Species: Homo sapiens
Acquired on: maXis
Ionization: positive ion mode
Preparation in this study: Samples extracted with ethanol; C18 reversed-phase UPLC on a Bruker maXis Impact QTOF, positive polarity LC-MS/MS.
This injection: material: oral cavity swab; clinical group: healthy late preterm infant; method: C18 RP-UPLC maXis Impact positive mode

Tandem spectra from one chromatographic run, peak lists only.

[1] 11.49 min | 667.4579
<pre>
108.085[6],
115.076[5],
117.092[16],
157.123[6],
175.131[10],
233.175[9],
331.210[5],
380.247[5],
389.251[9],
409.266[11],
438.291[6],
447.293[14],
467.308[6],
467.812[6],
496.333[4],
496.838[8],
505.330[12],
525.351[7],
545.365[6],
563.380[6],
621.424[11],
667.460[100]
</pre>

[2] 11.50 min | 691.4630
<pre>
155.078[9],
174.074[11],
203.090[10],
211.027[7],
232.112[11],
247.047[6],
249.062[13],
251.062[7],
307.104[7],
365.145[12],
423.191[8],
447.292[6],
505.332[8],
539.270[10],
540.282[6],
621.418[15],
679.468[13],
687.473[18],
687.807[100],
688.146[48],
688.476[33],
688.815[10]
</pre>

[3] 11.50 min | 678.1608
<pre>
117.092[15],
175.132[13],
186.125[8],
233.174[8],
337.105[49],
338.106[7],
365.135[100],
366.139[20],
371.242[8],
380.250[11],
389.251[17],
409.269[16],
438.290[13],
438.788[7],
447.291[20],
467.311[19],
467.813[7],
496.331[8],
505.334[13],
525.356[10],
563.376[11],
621.418[9]
</pre>

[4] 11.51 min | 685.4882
<pre>
117.091[64],
175.132[62],
186.123[35],
313.199[34],
331.209[34],
351.226[35],
380.247[56],
389.251[87],
409.267[86],
438.290[73],
447.293[95],
467.311[92],
467.810[49],
496.331[62],
496.835[37],
505.337[92],
525.352[34],
554.370[35],
563.378[76],
621.420[90],
679.462[100],
680.463[41]
</pre>

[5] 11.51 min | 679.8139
<pre>
99.080[8],
117.091[25],
157.122[10],
175.133[16],
186.124[10],
233.175[11],
337.103[34],
351.228[9],
365.137[100],
366.141[25],
380.246[18],
389.248[20],
409.268[21],
438.292[18],
447.296[26],
467.312[17],
467.811[9],
496.331[13],
505.336[25],
525.352[11],
563.375[21],
621.422[18]
</pre>

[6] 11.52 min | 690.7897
<pre>
174.068[3],
203.094[2],
232.114[3],
249.065[2],
261.136[2],
307.102[2],
423.187[2],
447.291[3],
505.337[2],
539.269[2],
563.377[2],
597.313[2],
621.416[3],
679.465[3],
686.804[9],
687.139[95],
687.379[2],
687.474[100],
687.808[59],
688.143[18],
688.479[7],
688.814[2]
</pre>

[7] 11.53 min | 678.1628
<pre>
117.093[18],
175.132[9],
186.126[9],
233.176[8],
331.208[8],
337.104[49],
365.135[100],
366.142[18],
380.247[8],
389.248[19],
409.268[17],
409.769[9],
438.288[19],
447.293[24],
467.311[14],
467.812[9],
496.333[13],
496.832[10],
505.337[13],
525.353[11],
563.376[11],
621.425[10]
</pre>

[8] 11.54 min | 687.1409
<pre>
117.091[6],
175.132[3],
313.199[3],
331.208[3],
351.225[3],
380.248[6],
389.249[6],
409.267[7],
409.768[3],
438.290[8],
438.791[4],
447.294[8],
467.311[7],
467.811[4],
496.332[6],
505.335[8],
525.352[4],
563.377[6],
621.419[7],
679.465[8],
680.465[3],
687.140[100]
</pre>

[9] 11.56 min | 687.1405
<pre>
117.091[5],
175.133[3],
186.124[3],
313.198[3],
351.226[3],
380.246[6],
389.252[7],
409.268[8],
438.289[7],
438.792[3],
447.294[9],
467.309[6],
467.811[3],
496.334[5],
496.833[3],
505.335[7],
525.353[4],
563.378[6],
621.420[7],
679.464[8],
680.467[3],
687.140[100]
</pre>

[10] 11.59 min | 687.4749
<pre>
117.091[7],
175.133[5],
313.198[4],
351.224[4],
371.240[4],
380.247[8],
389.250[10],
409.267[11],
438.289[13],
438.789[5],
447.293[13],
467.309[10],
467.814[5],
496.331[9],
505.335[10],
525.353[5],
554.375[5],
563.377[8],
621.420[9],
679.461[11],
680.464[5],
687.474[100]
</pre>

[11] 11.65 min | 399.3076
<pre>
115.965[16],
116.972[6],
117.959[7],
133.975[10],
134.978[4],
397.297[10],
399.310[100]
</pre>

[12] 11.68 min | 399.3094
<pre>
115.965[12],
117.959[3],
126.971[3],
133.974[9],
135.970[3],
149.987[5],
397.291[3],
399.309[100]
</pre>

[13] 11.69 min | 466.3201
<pre>
115.961[32],
180.990[100],
463.311[39]
</pre>

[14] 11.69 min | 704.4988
<pre>
115.075[6],
117.090[7],
244.164[4],
365.135[100],
366.137[14],
380.245[5],
389.253[8],
409.267[6],
438.289[8],
447.295[7],
466.310[5],
467.309[9],
467.812[7],
496.329[6],
505.335[12],
554.867[4],
612.397[4],
619.412[4],
621.412[6],
678.453[4],
680.468[4],
681.481[4]
</pre>

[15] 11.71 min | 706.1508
<pre>
117.091[5],
175.132[4],
342.224[4],
365.137[85],
366.139[15],
380.245[6],
389.254[10],
409.766[5],
437.278[4],
438.288[7],
445.275[5],
447.290[8],
467.311[12],
467.814[5],
496.332[5],
505.330[6],
525.354[8],
561.367[4],
563.379[7],
621.422[7],
679.456[7],
706.151[100]
</pre>

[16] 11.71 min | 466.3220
<pre>
95.087[24],
180.989[100],
237.052[34]
</pre>

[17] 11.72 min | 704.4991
<pre>
99.080[8],
117.091[11],
175.133[8],
186.120[7],
365.136[100],
366.140[20],
380.249[10],
389.253[10],
409.263[12],
438.290[17],
438.799[6],
447.291[14],
467.310[15],
467.816[8],
496.330[15],
496.826[11],
505.339[12],
506.339[7],
525.354[12],
563.375[15],
621.420[9],
679.459[15]
</pre>

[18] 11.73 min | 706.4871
<pre>
117.090[7],
175.131[5],
233.173[4],
313.201[4],
365.136[58],
366.139[12],
380.247[6],
380.749[4],
389.248[7],
409.267[6],
409.769[4],
438.287[7],
447.293[8],
467.311[8],
496.332[6],
496.836[5],
505.337[6],
525.353[4],
563.376[5],
621.413[6],
679.463[7],
706.487[100]
</pre>

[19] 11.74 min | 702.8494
<pre>
99.081[24],
117.091[28],
175.133[35],
186.124[33],
233.172[25],
365.135[100],
380.253[26],
380.744[21],
389.247[47],
409.272[46],
438.286[50],
447.291[43],
467.306[41],
467.814[36],
496.334[32],
496.836[37],
505.336[43],
525.352[23],
554.375[24],
563.378[37],
621.415[28],
679.466[42]
</pre>

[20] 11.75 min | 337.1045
<pre>
335.185[11],
337.105[100]
</pre>

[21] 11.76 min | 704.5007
<pre>
117.091[26],
175.132[19],
186.122[19],
233.172[13],
365.134[100],
366.139[14],
380.248[21],
389.252[23],
409.269[23],
429.284[13],
438.289[31],
438.789[21],
447.290[32],
467.308[39],
467.815[14],
496.330[22],
505.334[27],
525.348[20],
563.381[27],
621.417[25],
679.461[21],
680.464[15]
</pre>

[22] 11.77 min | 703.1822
<pre>
117.091[39],
157.123[24],
175.132[41],
186.122[25],
233.175[25],
313.197[24],
365.135[100],
371.240[24],
380.245[43],
389.250[46],
409.272[42],
438.289[47],
438.793[27],
447.295[52],
467.311[46],
496.334[49],
505.336[34],
525.355[31],
554.878[23],
563.380[30],
621.419[51],
679.461[34]
</pre>

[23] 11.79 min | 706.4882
<pre>
117.091[5],
157.103[3],
175.133[3],
313.200[3],
365.136[22],
366.137[4],
380.243[3],
389.250[5],
409.268[7],
409.763[3],
438.291[6],
438.788[3],
447.292[6],
467.309[6],
467.812[3],
496.331[8],
505.335[6],
525.350[4],
563.378[4],
621.420[6],
679.461[5],
706.486[100]
</pre>

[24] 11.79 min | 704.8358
<pre>
117.091[31],
175.133[28],
186.124[22],
233.173[17],
365.137[100],
366.141[17],
380.246[25],
389.250[23],
409.267[30],
438.290[34],
438.790[19],
447.293[48],
467.308[40],
467.812[17],
496.328[33],
505.335[33],
525.354[29],
525.854[17],
563.376[26],
621.420[32],
679.461[35],
680.466[17]
</pre>

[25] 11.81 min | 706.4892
<pre>
117.092[5],
186.123[4],
313.200[4],
365.136[20],
380.246[5],
389.251[4],
409.266[6],
409.773[3],
438.289[6],
438.791[3],
447.292[7],
467.311[6],
467.813[3],
496.332[7],
496.835[3],
505.336[5],
525.352[5],
525.852[4],
563.378[5],
621.420[5],
679.461[6],
706.487[100]
</pre>

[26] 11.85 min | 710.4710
<pre>
203.091[2],
209.032[2],
232.118[1],
233.112[2],
249.061[2],
307.106[2],
309.101[1],
365.136[27],
366.136[8],
367.140[2],
389.249[1],
505.341[1],
621.426[2],
679.461[2],
706.154[2],
706.486[17],
706.822[100],
706.931[2],
707.157[66],
707.491[28],
707.825[11],
708.163[3]
</pre>

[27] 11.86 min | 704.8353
<pre>
117.090[50],
157.103[31],
175.132[47],
186.124[39],
365.137[100],
380.247[60],
389.250[64],
409.268[91],
409.770[39],
438.287[72],
438.790[34],
447.294[74],
467.309[85],
467.810[48],
496.333[59],
496.832[37],
505.336[86],
525.351[50],
525.853[32],
563.373[62],
621.418[55],
679.462[75]
</pre>

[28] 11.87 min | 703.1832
<pre>
117.091[71],
157.104[44],
175.132[41],
186.123[45],
233.174[44],
351.224[43],
365.135[73],
380.248[77],
389.251[81],
409.269[94],
409.771[42],
438.288[100],
438.787[41],
447.291[94],
467.311[93],
467.813[45],
496.333[85],
505.335[100],
525.353[50],
563.378[81],
621.420[77],
679.462[82]
</pre>

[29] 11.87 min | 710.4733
<pre>
174.073[3],
203.092[2],
204.092[1],
209.031[2],
249.061[2],
261.136[2],
307.103[2],
365.136[26],
366.142[9],
447.293[2],
539.270[3],
563.374[3],
621.421[2],
679.466[4],
706.150[5],
706.487[15],
706.711[3],
706.821[100],
707.155[75],
707.489[39],
707.821[13],
708.163[3]
</pre>

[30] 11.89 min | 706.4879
<pre>
117.091[5],
175.133[3],
186.124[2],
313.197[2],
365.136[9],
380.245[4],
389.251[5],
409.268[5],
438.288[7],
438.791[3],
447.293[7],
467.309[7],
467.811[3],
496.332[6],
496.832[3],
505.335[5],
525.354[3],
563.377[5],
621.418[5],
622.422[2],
679.462[6],
706.487[100]
</pre>

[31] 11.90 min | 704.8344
<pre>
117.091[61],
157.104[33],
175.133[38],
186.124[42],
313.199[32],
351.224[33],
365.134[94],
380.246[40],
389.249[63],
409.268[56],
438.288[86],
438.792[43],
447.293[100],
467.311[77],
467.814[30],
496.331[65],
496.833[36],
505.335[60],
525.350[45],
563.376[47],
621.419[63],
679.458[62]
</pre>

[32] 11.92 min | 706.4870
<pre>
117.091[4],
175.133[2],
313.196[2],
351.225[2],
365.136[7],
380.245[4],
389.251[5],
409.268[5],
438.287[7],
438.793[3],
447.293[6],
467.310[6],
467.810[3],
496.330[4],
496.832[3],
505.335[4],
525.350[4],
554.372[3],
563.376[5],
621.418[5],
679.463[5],
706.487[100]
</pre>

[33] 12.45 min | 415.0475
<pre>
105.034[43],
149.059[100],
150.062[9],
150.984[13],
168.995[7],
176.999[4],
182.973[2],
194.970[4],
195.008[6],
212.983[15],
213.017[2],
220.992[3],
230.994[6],
237.002[2],
238.998[17],
240.009[3],
265.007[2],
283.026[23],
284.027[6]
</pre>

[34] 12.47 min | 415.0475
<pre>
105.034[45],
106.038[3],
149.059[100],
150.064[12],
150.984[11],
151.063[3],
168.993[3],
177.002[4],
194.974[3],
195.008[8],
212.983[13],
230.991[6],
238.999[18],
265.016[7],
283.025[22],
284.028[6],
285.025[2]
</pre>
